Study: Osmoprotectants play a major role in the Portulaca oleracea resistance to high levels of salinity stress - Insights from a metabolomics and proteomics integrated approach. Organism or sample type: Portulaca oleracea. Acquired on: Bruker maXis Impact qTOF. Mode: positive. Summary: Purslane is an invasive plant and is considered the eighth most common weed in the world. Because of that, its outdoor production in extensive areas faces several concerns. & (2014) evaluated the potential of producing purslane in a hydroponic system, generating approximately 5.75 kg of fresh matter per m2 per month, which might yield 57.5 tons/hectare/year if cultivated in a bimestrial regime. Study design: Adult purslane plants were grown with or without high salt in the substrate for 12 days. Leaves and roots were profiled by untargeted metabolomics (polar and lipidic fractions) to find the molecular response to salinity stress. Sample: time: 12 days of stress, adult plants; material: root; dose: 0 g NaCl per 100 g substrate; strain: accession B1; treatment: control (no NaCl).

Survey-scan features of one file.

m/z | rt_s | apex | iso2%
383.2 | 903 | 2.4e3 | -
223.1 | 904 | 2.8e3 | -
301.1 | 905 | 7.5e4 | 2
205.1 | 905 | 2.9e4 | -
279.2 | 905 | 7.7e3 | -
317.1 | 905 | 6.8e3 | -
579.3 | 905 | 5.1e3 | -
316.1 | 905 | 4.0e3 | -
276.1 | 905 | 2.9e3 | -
446.2 | 905 | 2.5e3 | -
149.0 | 905 | 9.3e4 | -
368.4 | 906 | 2.4e3 | -
124.1 | 908 | 4.9e3 | -
118.1 | 911 | 7.6e3 | -
124.1 | 911 | 4.9e3 | -
228.2 | 914 | 4.0e3 | -
283.3 | 914 | 2.5e3 | -
228.2 | 915 | 6.1e3 | -
282.3 | 917 | 3.6e3 | -
383.3 | 917 | 5.5e3 | -
722.5 | 917 | 4.3e3 | -
678.5 | 918 | 6.9e3 | -
683.4 | 918 | 3.5e3 | -
295.2 | 920 | 7.1e3 | -
639.4 | 920 | 5.6e3 | -
634.5 | 920 | 9.4e3 | -
349.3 | 920 | 2.3e3 | -
339.3 | 920 | 1.1e4 | -
611.4 | 920 | 2.7e3 | -
219.1 | 920 | 2.4e3 | -
595.4 | 921 | 6.4e3 | -
262.2 | 921 | 3.9e3 | -
257.2 | 921 | 2.6e3 | -
315.2 | 921 | 1.6e4 | 17
327.3 | 921 | 6.7e3 | -
340.3 | 921 | 2.7e3 | -
102.1 | 922 | 7.9e3 | -
596.4 | 922 | 2.6e3 | -
305.3 | 922 | 2.3e3 | -
590.4 | 922 | 1.2e4 | 13
551.4 | 922 | 8.5e3 | -
371.3 | 922 | 4.1e3 | -
349.3 | 922 | 3.8e3 | -
508.3 | 923 | 3.5e3 | -
546.4 | 923 | 1.1e4 | -
552.4 | 923 | 2.6e3 | -
567.3 | 923 | 2.5e3 | -
227.1 | 923 | 4.9e3 | -
507.3 | 924 | 1.0e4 | -
441.2 | 924 | 3.0e3 | -
375.3 | 924 | 1.3e4 | -
502.4 | 924 | 8.0e3 | -
458.3 | 924 | 5.6e3 | -
419.3 | 924 | 1.5e4 | -
463.3 | 924 | 1.2e4 | -
331.2 | 924 | 3.0e3 | -
414.3 | 924 | 2.4e3 | -
397.3 | 925 | 4.2e3 | -
370.3 | 925 | 2.3e3 | -
425.2 | 926 | 1.3e4 | -
228.2 | 926 | 2.5e3 | -
282.3 | 927 | 4.2e3 | -
522.6 | 927 | 4.2e3 | -
254.2 | 928 | 8.7e3 | -
194.1 | 929 | 2.3e3 | -
270.3 | 930 | 5.1e3 | -
100.1 | 932 | 2.5e3 | -
550.6 | 935 | 4.0e3 | -
219.1 | 936 | 4.5e3 | -
329.2 | 937 | 1.8e4 | -
345.1 | 937 | 3.0e3 | -
638.4 | 937 | 2.4e3 | -
526.4 | 938 | 2.8e3 | -
570.5 | 939 | 3.8e3 | -
158.2 | 939 | 3.2e3 | -
385.3 | 939 | 2.4e3 | -
102.1 | 940 | 9.7e3 | -
309.2 | 940 | 3.6e3 | -
547.4 | 941 | 3.9e3 | -
570.5 | 941 | 4.2e3 | -
280.3 | 941 | 3.0e3 | -
124.1 | 942 | 1.0e4 | -
251.0 | 942 | 4.5e3 | -
102.1 | 943 | 1.1e4 | -
650.4 | 943 | 3.2e3 | -
644.5 | 943 | 2.8e3 | -
606.4 | 944 | 4.4e3 | -
217.1 | 944 | 2.9e3 | -
600.5 | 944 | 4.7e3 | -
562.3 | 944 | 3.7e3 | -
611.3 | 944 | 2.9e3 | -
635.5 | 945 | 3.1e3 | -
523.3 | 945 | 4.0e3 | -
605.4 | 945 | 2.5e3 | -
637.9 | 945 | 3.1e3 | -
556.4 | 946 | 6.6e3 | -
547.4 | 946 | 4.3e3 | -
567.3 | 946 | 3.2e3 | -
561.4 | 946 | 4.8e3 | -
479.2 | 947 | 3.4e3 | -
512.4 | 947 | 8.9e3 | -
533.3 | 947 | 2.4e3 | -
100.1 | 947 | 2.3e3 | -
517.4 | 947 | 5.0e3 | -
473.3 | 948 | 8.6e3 | -
385.3 | 948 | 2.3e4 | -
468.4 | 948 | 8.1e3 | -
275.3 | 948 | 4.5e3 | -
527.4 | 948 | 2.8e3 | -
297.2 | 948 | 1.6e4 | -
489.3 | 948 | 2.7e3 | -
319.3 | 949 | 1.8e4 | -
401.3 | 949 | 3.1e3 | -
380.3 | 949 | 2.9e3 | -
341.3 | 949 | 4.4e4 | -
429.3 | 949 | 1.7e4 | -
363.3 | 949 | 1.4e4 | -
407.3 | 949 | 7.1e3 | -
424.4 | 949 | 5.4e3 | -
445.3 | 949 | 2.9e3 | -
357.2 | 949 | 4.8e3 | -
102.1 | 950 | 1.0e4 | -
488.4 | 950 | 2.5e3 | -
151.1 | 950 | 2.6e3 | -
663.5 | 951 | 2.5e3 | -
355.3 | 952 | 1.1e4 | -
614.5 | 953 | 5.9e3 | -
529.9 | 953 | 2.6e3 | -
658.5 | 953 | 4.0e3 | -
527.4 | 954 | 2.9e3 | -
370.3 | 954 | 2.4e3 | -
591.4 | 954 | 2.5e3 | -
575.4 | 954 | 4.8e3 | -
393.3 | 954 | 2.4e3 | -
619.4 | 955 | 3.6e3 | -
385.3 | 955 | 3.5e3 | -
571.5 | 955 | 2.8e3 | -
615.5 | 955 | 2.5e3 | -
102.1 | 956 | 9.4e3 | -
526.4 | 956 | 8.6e3 | -
531.4 | 956 | 6.6e3 | -
507.9 | 956 | 2.5e3 | -
371.3 | 956 | 2.3e3 | -
87.0 | 956 | 3.8e3 | -
503.3 | 956 | 2.4e3 | -
102.1 | 957 | 1.0e4 | -
570.5 | 957 | 7.4e3 | -
96.0 | 957 | 2.5e3 | -
421.3 | 957 | 4.0e3 | -
527.4 | 957 | 3.2e3 | -
488.4 | 957 | 2.9e3 | -
377.3 | 958 | 8.0e3 | -
443.3 | 958 | 1.4e4 | -
487.4 | 958 | 9.9e3 | -
400.3 | 958 | 4.0e3 | -
356.3 | 958 | 3.6e3 | -
256.3 | 958 | 2.5e3 | -
482.4 | 958 | 9.0e3 | -
438.4 | 958 | 5.7e3 | -
245.2 | 958 | 2.4e3 | -
102.1 | 959 | 1.1e4 | -
371.3 | 959 | 2.6e3 | -
333.3 | 959 | 4.9e3 | -
488.4 | 959 | 2.8e3 | -
355.3 | 960 | 1.7e4 | -
399.3 | 960 | 1.6e4 | -
415.3 | 960 | 2.4e3 | -
394.4 | 960 | 3.1e3 | -
421.3 | 960 | 3.7e3 | -
580.4 | 960 | 2.5e3 | -
488.4 | 961 | 2.8e3 | -
642.5 | 961 | 2.5e3 | -
598.5 | 961 | 3.1e3 | -
603.4 | 961 | 2.6e3 | -
577.4 | 962 | 2.4e3 | -
579.9 | 962 | 3.4e3 | -
559.4 | 962 | 3.1e3 | -
554.4 | 962 | 2.5e3 | -
102.1 | 963 | 1.1e4 | -
570.5 | 964 | 6.1e3 | -
488.4 | 964 | 2.4e3 | -
575.4 | 965 | 3.2e3 | -
195.1 | 965 | 3.9e3 | -
459.3 | 965 | 2.4e3 | -
722.5 | 970 | 2.3e3 | -
102.1 | 972 | 1.1e4 | -
256.3 | 972 | 1.1e4 | -
284.3 | 974 | 2.9e3 | -
178.1 | 975 | 6.5e3 | -
413.3 | 975 | 3.0e3 | -
425.3 | 976 | 5.6e3 | -
102.1 | 976 | 1.2e4 | -
421.4 | 977 | 2.5e3 | -
283.3 | 977 | 4.1e3 | -
311.3 | 977 | 3.3e3 | -
283.3 | 978 | 7.4e3 | -
369.3 | 979 | 4.7e3 | -
696.0 | 980 | 2.9e3 | -
265.3 | 981 | 5.5e3 | -
693.5 | 981 | 2.6e3 | -
282.3 | 982 | 4.7e4 | -
247.2 | 982 | 3.3e3 | -
194.1 | 982 | 2.8e3 | -
393.3 | 983 | 2.5e3 | -
398.3 | 985 | 3.2e3 | -
353.3 | 985 | 2.4e3 | -
393.3 | 986 | 6.0e3 | -
270.3 | 986 | 4.2e3 | -
696.5 | 987 | 2.5e3 | -
371.3 | 987 | 2.7e3 | -
413.3 | 988 | 5.9e3 | -
429.2 | 988 | 2.9e3 | -
397.3 | 988 | 9.6e3 | -
149.0 | 988 | 5.3e3 | -
375.3 | 989 | 2.5e3 | -
371.2 | 990 | 2.7e3 | -
393.3 | 990 | 3.1e4 | -
457.3 | 993 | 3.0e3 | -
413.3 | 994 | 2.6e3 | -
409.3 | 994 | 7.7e3 | -
393.3 | 995 | 4.4e4 | 5
371.3 | 995 | 7.1e3 | -
259.2 | 995 | 2.8e3 | -
413.3 | 996 | 3.1e3 | -
479.2 | 1001 | 6.8e3 | -
101.1 | 1002 | 1.2e4 | -
305.1 | 1003 | 1.0e4 | -
323.1 | 1003 | 8.9e3 | -
495.2 | 1003 | 4.9e3 | -
435.3 | 1003 | 3.3e3 | -
413.3 | 1003 | 3.2e3 | -
664.5 | 1007 | 2.4e3 | -
606.4 | 1008 | 2.8e3 | -
667.5 | 1009 | 2.8e3 | -
608.9 | 1010 | 4.3e3 | -
393.3 | 1010 | 4.5e3 | -
513.4 | 1010 | 2.4e3 | -
667.0 | 1011 | 3.8e3 | -
130.2 | 1012 | 3.3e3 | -
523.3 | 1012 | 2.7e3 | -
261.1 | 1013 | 3.1e3 | -
609.4 | 1013 | 3.7e3 | -
309.1 | 1014 | 3.9e3 | -
273.1 | 1014 | 7.1e3 | -
611.4 | 1014 | 4.9e3 | -
545.4 | 1014 | 2.5e3 | -
178.1 | 1015 | 1.3e4 | -
371.2 | 1015 | 6.6e3 | -
81.0 | 1015 | 2.4e3 | -
145.0 | 1015 | 5.8e3 | -
130.2 | 1015 | 4.0e3 | -
611.9 | 1015 | 3.0e3 | -
132.0 | 1016 | 8.0e3 | -
439.2 | 1016 | 2.8e3 | -
325.3 | 1016 | 6.9e3 | -
227.0 | 1016 | 1.3e4 | -
159.0 | 1016 | 6.3e3 | -
457.3 | 1016 | 5.0e3 | -
611.4 | 1016 | 4.1e3 | -
217.1 | 1016 | 2.8e3 | -
102.1 | 1017 | 2.9e4 | -
91.0 | 1017 | 1.2e4 | -
124.0 | 1017 | 1.2e4 | -
501.4 | 1017 | 3.2e3 | -
362.9 | 1017 | 2.7e3 | -
369.3 | 1017 | 8.6e3 | -
413.3 | 1017 | 6.2e3 | -
669.4 | 1017 | 3.5e3 | -
669.9 | 1017 | 2.8e3 | -
310.9 | 1017 | 2.6e3 | -
455.1 | 1017 | 2.4e3 | -
378.9 | 1018 | 4.3e3 | -
261.1 | 1018 | 2.6e3 | -
619.4 | 1018 | 2.3e3 | -
103.1 | 1018 | 2.9e3 | -
385.3 | 1018 | 2.7e3 | -
242.9 | 1018 | 1.4e4 | -
256.3 | 1018 | 4.5e3 | -
446.9 | 1018 | 2.7e3 | -
174.9 | 1019 | 3.6e3 | -
326.9 | 1019 | 2.7e3 | -
394.9 | 1019 | 4.8e3 | -
462.9 | 1020 | 3.4e3 | -
289.0 | 1020 | 3.0e3 | -
410.8 | 1020 | 4.9e3 | -
258.9 | 1021 | 1.5e4 | -
478.8 | 1021 | 3.6e3 | -
485.3 | 1021 | 2.7e3 | -
494.8 | 1021 | 3.6e3 | -
264.8 | 1021 | 3.3e3 | -
667.0 | 1021 | 2.8e3 | -
122.9 | 1021 | 1.6e4 | -
112.9 | 1021 | 2.9e3 | -
248.9 | 1021 | 2.6e3 | -
274.9 | 1022 | 1.3e4 | -
290.8 | 1022 | 3.3e3 | -
276.9 | 1022 | 3.2e3 | -
206.9 | 1022 | 3.6e3 | -
368.4 | 1022 | 3.0e3 | -
190.9 | 1022 | 6.5e3 | -
426.8 | 1022 | 3.0e3 | -
124.9 | 1022 | 3.0e3 | -
342.9 | 1022 | 2.8e3 | -
675.4 | 1022 | 2.3e3 | -
522.6 | 1023 | 3.3e3 | -
665.0 | 1023 | 2.8e3 | -
606.4 | 1023 | 3.0e3 | -
664.5 | 1024 | 2.9e3 | -
403.1 | 1024 | 4.3e3 | -
325.3 | 1024 | 8.0e3 | -
194.1 | 1024 | 7.1e3 | -
387.1 | 1024 | 6.0e3 | -
262.1 | 1024 | 4.3e3 | -
422.3 | 1024 | 3.6e3 | -
371.2 | 1024 | 3.5e3 | -
522.6 | 1024 | 2.9e3 | -
343.1 | 1024 | 2.7e3 | -
122.0 | 1025 | 2.8e4 | -
133.9 | 1025 | 4.3e3 | -
338.3 | 1025 | 3.6e3 | -
406.3 | 1025 | 2.8e3 | -
327.1 | 1025 | 2.6e3 | -
156.0 | 1025 | 1.5e4 | -
284.3 | 1025 | 1.1e4 | -
124.1 | 1025 | 4.7e3 | -
225.1 | 1025 | 4.4e3 | -
246.1 | 1025 | 2.5e3 | -
465.2 | 1025 | 4.9e3 | -
467.8 | 1025 | 4.5e3 | -
531.9 | 1025 | 4.2e3 | -
243.9 | 1025 | 3.6e3 | -
485.8 | 1025 | 3.2e3 | -
164.0 | 1026 | 2.5e4 | -
247.2 | 1026 | 2.0e4 | -
180.0 | 1026 | 1.0e4 | -
471.8 | 1026 | 8.2e3 | -
203.0 | 1026 | 7.3e3 | -
453.8 | 1026 | 5.1e3 | -
302.9 | 1026 | 5.0e3 | -
133.0 | 1026 | 4.1e3 | -
513.8 | 1026 | 3.9e3 | -
489.8 | 1026 | 3.7e3 | -
322.9 | 1026 | 3.7e3 | -
135.9 | 1026 | 3.1e3 | -
263.9 | 1026 | 3.0e3 | -
279.9 | 1026 | 2.7e3 | -
205.0 | 1026 | 2.5e3 | -
321.9 | 1026 | 2.3e3 | -
99.5 | 1026 | 2.5e5 | -
144.0 | 1026 | 1.0e5 | -
162.0 | 1026 | 6.0e4 | -
185.0 | 1026 | 5.4e4 | -
224.1 | 1026 | 3.9e4 | -
146.0 | 1026 | 3.7e4 | 14
187.0 | 1026 | 2.0e4 | 16
309.9 | 1026 | 1.1e4 | -
141.0 | 1026 | 1.1e4 | -
291.9 | 1026 | 1.1e4 | -
140.0 | 1026 | 9.2e3 | -
115.0 | 1026 | 8.5e3 | -
293.9 | 1026 | 7.7e3 | -
311.9 | 1026 | 6.6e3 | -
250.9 | 1026 | 6.5e3 | -
320.9 | 1026 | 6.3e3 | -
268.9 | 1026 | 5.1e3 | -
142.0 | 1026 | 4.9e3 | -
120.0 | 1026 | 4.6e3 | -
252.9 | 1026 | 4.6e3 | -
117.5 | 1026 | 4.5e3 | -
270.9 | 1026 | 4.4e3 | -
332.9 | 1026 | 4.3e3 | -
182.0 | 1026 | 3.9e3 | -
202.0 | 1026 | 3.7e3 | -
166.0 | 1026 | 3.7e3 | -
306.9 | 1026 | 3.5e3 | -
283.9 | 1026 | 3.2e3 | -
334.9 | 1026 | 3.2e3 | -
295.9 | 1026 | 2.9e3 | -
286.9 | 1026 | 2.9e3 | -
250.9 | 1026 | 2.8e3 | -
204.0 | 1026 | 2.6e3 | -
97.0 | 1026 | 2.9e5 | -
108.5 | 1026 | 1.6e5 | -
89.0 | 1026 | 9.7e4 | -
98.0 | 1026 | 9.5e4 | 16
109.5 | 1026 | 5.7e4 | 9
111.0 | 1026 | 4.6e4 | -
116.0 | 1026 | 4.5e4 | -
79.0 | 1026 | 4.4e4 | -
106.0 | 1026 | 3.4e4 | -
88.5 | 1026 | 1.5e4 | -
118.0 | 1026 | 1.5e4 | -
107.0 | 1026 | 1.4e4 | -
141.0 | 1026 | 1.4e4 | -
109.0 | 1026 | 1.1e4 | -
99.0 | 1026 | 1.1e4 | -
93.0 | 1026 | 1.0e4 | -
84.0 | 1026 | 9.9e3 | -
119.0 | 1026 | 9.8e3 | -
96.5 | 1026 | 8.6e3 | -
